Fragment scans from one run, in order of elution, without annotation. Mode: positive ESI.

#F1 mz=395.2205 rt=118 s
384.101 (0.09), 364.183 (0.12), 363.168 (0.16), 351.412 (0.12), 350.170 (0.10), 328.143 (0.13), 314.171 (0.11), 296.149 (0.13), 273.137 (0.09), 267.122 (0.36), 266.124 (1.00), 249.100 (0.29), 245.118 (0.11), 244.109 (0.12), 223.151 (0.11), 217.118 (0.34), 213.112 (0.10), 193.107 (0.08), 185.027 (0.12), 181.098 (0.09), 176.086 (0.09), 156.105 (0.09), 155.093 (0.30), 139.088 (0.10), 110.073 (0.37), 95.060 (0.10), 86.109 (0.11), 84.081 (0.10)

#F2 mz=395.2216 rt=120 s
363.168 (0.16), 346.149 (0.10), 339.207 (0.11), 322.178 (0.06), 316.094 (0.08), 314.170 (0.11), 300.142 (0.11), 286.127 (0.09), 267.123 (0.11), 266.124 (0.87), 249.096 (0.33), 238.129 (0.07), 226.119 (0.11), 221.105 (0.18), 218.118 (0.07), 217.118 (0.59), 209.094 (0.16), 208.091 (0.09), 178.139 (0.10), 156.096 (0.14), 155.093 (0.85), 136.075 (0.08), 123.059 (0.07), 111.075 (0.09), 110.075 (1.00), 86.097 (0.09), 81.046 (0.10), 70.067 (0.20)

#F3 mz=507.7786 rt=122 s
491.236 (0.17), 476.261 (0.08), 474.212 (0.39), 473.226 (0.15), 446.213 (0.13), 363.180 (0.25), 346.151 (0.29), 345.165 (0.20), 339.207 (0.08), 337.196 (0.07), 328.688 (0.08), 328.178 (0.14), 327.153 (0.10), 315.176 (0.10), 314.173 (0.66), 300.145 (0.10), 272.146 (0.09), 266.123 (0.30), 246.122 (0.08), 237.121 (0.13), 226.121 (0.07), 217.119 (1.00), 191.079 (0.25), 183.147 (0.08), 155.091 (0.14), 110.075 (0.13), 86.098 (0.08), 70.067 (0.10)

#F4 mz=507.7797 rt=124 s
476.255 (0.12), 475.218 (0.13), 474.212 (0.28), 473.227 (0.18), 363.179 (0.44), 346.155 (0.21), 345.165 (0.22), 339.203 (0.09), 328.181 (0.21), 315.172 (0.16), 314.173 (0.63), 296.157 (0.10), 266.124 (0.39), 246.122 (0.10), 237.117 (0.12), 235.123 (0.18), 223.123 (0.10), 218.123 (0.11), 217.119 (1.00), 209.096 (0.14), 208.110 (0.16), 195.115 (0.10), 191.082 (0.20), 183.151 (0.09), 181.095 (0.12), 155.095 (0.20), 110.071 (0.23), 70.070 (0.11)

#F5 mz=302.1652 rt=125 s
278.143 (0.07), 262.126 (0.10), 261.118 (0.19), 245.122 (0.11), 244.127 (0.24), 243.114 (0.08), 234.130 (0.17), 233.129 (1.00), 227.106 (0.29), 201.125 (0.07), 199.097 (0.09), 198.126 (0.10), 197.127 (0.60), 190.090 (0.07), 169.135 (0.38), 166.963 (0.07), 152.082 (0.07), 148.077 (0.09), 147.078 (0.12), 137.077 (0.24), 136.074 (0.47), 130.051 (0.11), 126.059 (0.10), 98.066 (0.08), 84.045 (0.26), 81.035 (0.07), 71.069 (0.08), 70.067 (0.47)

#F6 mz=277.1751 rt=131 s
264.207 (0.18), 245.138 (0.15), 244.133 (0.10), 241.150 (0.07), 228.108 (0.07), 227.104 (0.38), 212.144 (0.08), 211.142 (0.56), 198.127 (0.11), 197.129 (0.08), 194.141 (0.12), 186.069 (0.06), 184.151 (0.11), 183.149 (1.00), 169.138 (0.37), 168.085 (0.07), 165.142 (0.12), 147.077 (0.32), 142.119 (0.14), 137.073 (0.20), 130.052 (0.10), 124.120 (0.06), 115.088 (0.07), 101.072 (0.07), 87.098 (0.06), 86.095 (0.35), 84.046 (0.25), 70.068 (0.46)

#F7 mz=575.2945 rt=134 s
488.261 (0.06), 471.237 (0.05), 470.234 (0.10), 447.253 (0.07), 430.209 (0.11), 429.220 (0.18), 428.214 (1.00), 410.202 (0.08), 373.175 (0.07), 364.666 (0.05), 362.167 (0.08), 332.149 (0.06), 331.163 (0.33), 323.163 (0.10), 314.134 (0.07), 246.129 (0.08), 245.128 (0.56), 234.105 (0.06), 226.121 (0.25), 218.134 (0.12), 217.132 (0.77), 216.097 (0.12), 213.125 (0.07), 212.140 (0.06), 198.120 (0.05), 169.128 (0.07), 120.083 (0.11), 101.074 (0.06)

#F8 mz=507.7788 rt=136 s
476.254 (0.14), 474.211 (0.58), 473.223 (0.30), 447.220 (0.14), 363.172 (0.41), 351.187 (0.11), 346.157 (0.19), 345.166 (0.16), 328.151 (0.23), 314.173 (0.75), 266.126 (0.33), 244.160 (0.24), 235.119 (0.45), 227.111 (0.16), 217.123 (1.00), 215.139 (0.20), 207.112 (0.11), 199.130 (0.16), 195.114 (0.22), 191.086 (0.19), 184.152 (0.16), 183.145 (0.10), 181.097 (0.22), 180.110 (0.19), 166.060 (0.24), 155.094 (0.31), 110.071 (0.41), 70.068 (0.19)

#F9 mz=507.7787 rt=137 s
491.233 (0.29), 477.261 (0.17), 474.209 (0.51), 473.226 (0.20), 446.214 (0.30), 363.170 (0.48), 346.154 (0.19), 345.163 (0.31), 339.200 (0.24), 337.196 (0.19), 328.691 (0.27), 328.158 (0.24), 315.170 (0.32), 314.174 (1.00), 302.165 (0.16), 300.148 (0.18), 266.129 (0.53), 245.096 (0.16), 226.119 (0.17), 221.102 (0.18), 218.120 (0.23), 217.119 (0.79), 213.122 (0.25), 209.096 (0.18), 199.109 (0.16), 183.149 (0.20), 159.102 (0.15), 110.073 (0.16)

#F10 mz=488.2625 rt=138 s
343.183 (0.06), 342.192 (0.10), 341.184 (0.61), 331.183 (0.06), 324.164 (0.09), 317.092 (0.06), 261.120 (0.08), 246.137 (0.07), 245.120 (0.32), 244.132 (1.00), 233.128 (0.08), 232.985 (0.05), 227.103 (0.08), 218.136 (0.15), 217.132 (0.68), 213.122 (0.11), 199.102 (0.05), 197.132 (0.06), 196.193 (0.06), 195.112 (0.09), 183.140 (0.12), 167.109 (0.08), 155.147 (0.06), 147.075 (0.39), 136.069 (0.06), 130.052 (0.10), 120.081 (0.27), 70.071 (0.16)

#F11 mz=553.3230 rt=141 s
449.034 (0.06), 440.251 (0.22), 379.213 (0.07), 377.224 (0.06), 326.184 (0.05), 325.191 (0.29), 323.193 (0.05), 310.215 (0.06), 309.155 (0.17), 290.132 (0.05), 245.112 (0.07), 244.131 (0.30), 243.044 (0.07), 230.118 (0.47), 229.154 (1.00), 213.094 (0.08), 212.104 (0.26), 211.144 (0.25), 208.104 (0.07), 195.072 (0.06), 184.110 (0.09), 183.149 (0.09), 171.090 (0.06), 167.080 (0.11), 155.115 (0.05), 130.051 (0.07), 86.098 (0.15), 70.068 (0.07)

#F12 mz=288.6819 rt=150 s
284.128 (0.10), 273.117 (0.11), 268.063 (0.09), 252.151 (0.10), 251.152 (0.29), 234.145 (0.09), 224.149 (0.09), 223.155 (0.50), 222.159 (0.10), 206.046 (0.12), 192.038 (0.09), 186.061 (0.08), 181.138 (0.11), 178.133 (0.81), 178.063 (0.10), 156.086 (0.08), 155.087 (0.11), 151.125 (0.13), 150.100 (0.09), 124.113 (0.10), 117.072 (0.11), 116.076 (0.29), 110.072 (1.00), 98.097 (0.12), 95.060 (0.11), 93.045 (0.10), 86.097 (0.11), 70.073 (0.09)

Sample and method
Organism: Pseudomonas aeruginosa
MS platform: microTOF LC
Study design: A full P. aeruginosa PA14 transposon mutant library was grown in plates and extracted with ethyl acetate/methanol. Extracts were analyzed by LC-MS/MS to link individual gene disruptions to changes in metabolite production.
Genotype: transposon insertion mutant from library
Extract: ethyl acetate/methanol
Strain: PA14
Dataset: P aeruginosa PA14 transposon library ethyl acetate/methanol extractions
